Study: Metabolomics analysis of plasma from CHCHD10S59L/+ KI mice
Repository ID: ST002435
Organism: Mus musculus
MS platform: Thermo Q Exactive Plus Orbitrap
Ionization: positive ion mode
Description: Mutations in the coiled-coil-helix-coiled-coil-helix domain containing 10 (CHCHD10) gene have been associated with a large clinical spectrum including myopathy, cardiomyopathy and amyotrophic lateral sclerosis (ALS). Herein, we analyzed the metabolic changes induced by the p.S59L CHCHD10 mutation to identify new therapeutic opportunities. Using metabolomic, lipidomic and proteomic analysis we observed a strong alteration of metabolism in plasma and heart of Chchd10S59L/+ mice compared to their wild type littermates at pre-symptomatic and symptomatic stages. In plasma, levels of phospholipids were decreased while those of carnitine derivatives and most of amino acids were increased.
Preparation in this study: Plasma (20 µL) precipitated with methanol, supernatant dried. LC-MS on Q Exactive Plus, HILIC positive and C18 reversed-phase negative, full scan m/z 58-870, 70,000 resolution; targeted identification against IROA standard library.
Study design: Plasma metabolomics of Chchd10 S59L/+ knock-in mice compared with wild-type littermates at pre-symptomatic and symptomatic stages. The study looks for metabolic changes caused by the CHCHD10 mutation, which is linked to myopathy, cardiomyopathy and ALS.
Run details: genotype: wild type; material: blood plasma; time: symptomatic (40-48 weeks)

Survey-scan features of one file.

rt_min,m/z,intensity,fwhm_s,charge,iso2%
0.21,144.983,5.9e5,29,1,-
0.34,114.067,4.6e5,10,-,-
0.38,124.087,5.8e5,44,-,-
0.48,114.055,3.1e5,11,-,-
0.51,72.082,2.9e5,8,-,-
0.55,104.071,3.1e5,10,-,-
0.55,72.082,2.9e5,5,-,-
0.56,144.983,5.3e5,31,-,-
0.62,132.066,3.3e5,38,-,-
0.66,130.159,5.0e5,29,-,-
0.72,104.071,3.1e5,10,-,-
0.76,114.056,3.1e5,10,-,-
0.78,139.123,2.8e5,22,-,-
0.85,114.067,4.4e5,39,-,-
0.94,104.071,3.0e5,8,-,-
0.94,130.159,4.4e5,10,-,-
0.99,104.071,2.9e5,9,-,-
1.02,257.081,7.1e5,2,1,-
1.02,271.061,5.9e5,3,1,-
1.02,114.067,3.0e5,8,-,-
1.03,255.066,2.3e6,3,1,1
1.03,285.076,8.8e5,3,1,-
1.05,323.059,4.3e5,3,1,-
1.05,243.102,1.0e6,3,1,-
1.05,123.044,5.1e5,4,-,-
1.06,133.053,6.0e5,3,-,-
1.06,335.023,3.1e5,5,1,-
1.09,869.725,3.8e5,3,-,-
1.10,766.658,6.8e5,3,1,-
1.10,792.673,5.1e5,4,-,-
1.10,347.316,4.4e5,3,-,-
1.10,820.632,4.3e5,4,1,-
1.10,846.759,3.9e5,3,1,-
1.10,331.043,3.6e5,3,-,-
1.10,804.637,3.4e5,2,-,-
1.10,808.668,3.3e5,3,1,-
1.11,712.592,1.4e6,4,1,-
1.11,722.595,6.2e5,2,1,-
1.11,780.637,6.1e5,3,1,-
1.11,364.343,5.9e5,3,-,-
1.11,711.578,5.3e5,3,-,-
1.11,601.521,4.9e5,4,-,-
1.11,748.611,4.9e5,3,1,-
1.11,764.607,4.6e5,3,1,-
1.11,806.653,4.3e5,4,1,-
1.11,792.637,4.0e5,4,-,-
1.11,776.641,3.7e5,3,-,-
1.11,444.300,3.6e5,2,-,-
1.11,778.623,3.1e5,2,-,-
1.11,818.653,2.8e5,3,-,-
1.11,279.196,1.6e6,4,1,-
1.11,687.573,1.1e6,3,1,-
1.11,764.643,7.1e5,3,1,-
1.11,575.505,7.0e5,4,1,-
1.11,794.653,4.2e5,3,-,-
1.11,615.500,4.2e5,4,-,-
1.11,782.653,3.6e5,2,-,-
1.11,634.542,3.6e5,3,-,-
1.11,790.622,3.6e5,3,-,-
1.11,762.630,3.4e5,2,-,-
1.11,806.617,3.2e5,3,-,-
1.11,848.773,3.0e5,4,-,-
1.11,720.595,2.9e5,3,-,-
1.11,796.629,2.9e5,3,-,-
1.11,788.643,2.9e5,3,-,-
1.11,693.548,2.3e6,4,1,-
1.11,740.549,1.6e6,3,1,27
1.11,679.568,1.4e6,4,-,-
1.11,336.312,1.2e6,4,-,-
1.11,385.338,8.7e5,5,-,-
1.11,577.521,6.9e5,4,1,-
1.11,416.269,6.7e5,4,-,-
1.11,636.558,6.7e5,3,1,-
1.11,760.589,6.2e5,3,1,62
1.11,794.616,5.6e5,3,1,-
1.11,734.574,5.5e5,4,-,-
1.11,685.559,5.4e5,4,-,-
1.11,790.658,5.2e5,3,1,-
1.11,647.542,4.9e5,3,-,-
1.11,397.384,4.9e5,4,-,-
1.11,603.536,4.6e5,3,-,-
1.11,269.212,4.6e5,4,-,-
1.11,273.258,4.4e5,4,-,-
1.11,766.621,4.4e5,2,-,-
1.11,682.615,3.4e5,2,-,-
1.11,681.578,3.0e5,2,-,-
1.11,752.642,2.9e5,2,-,-
1.11,802.658,2.8e5,2,-,-
1.12,869.377,2.1e6,3,-,-
1.12,334.210,1.3e6,4,-,-
1.12,714.606,1.3e6,3,1,-
1.12,319.285,1.2e6,4,-,-
1.12,219.175,1.2e6,4,-,-
1.12,703.568,1.1e6,4,-,-
1.12,695.563,9.4e5,3,-,-
1.12,257.227,9.0e5,4,1,-
1.12,710.575,7.7e5,4,-,-
1.12,229.196,7.6e5,4,-,-
1.12,141.070,6.4e5,6,-,-
1.12,259.243,6.2e5,6,-,-
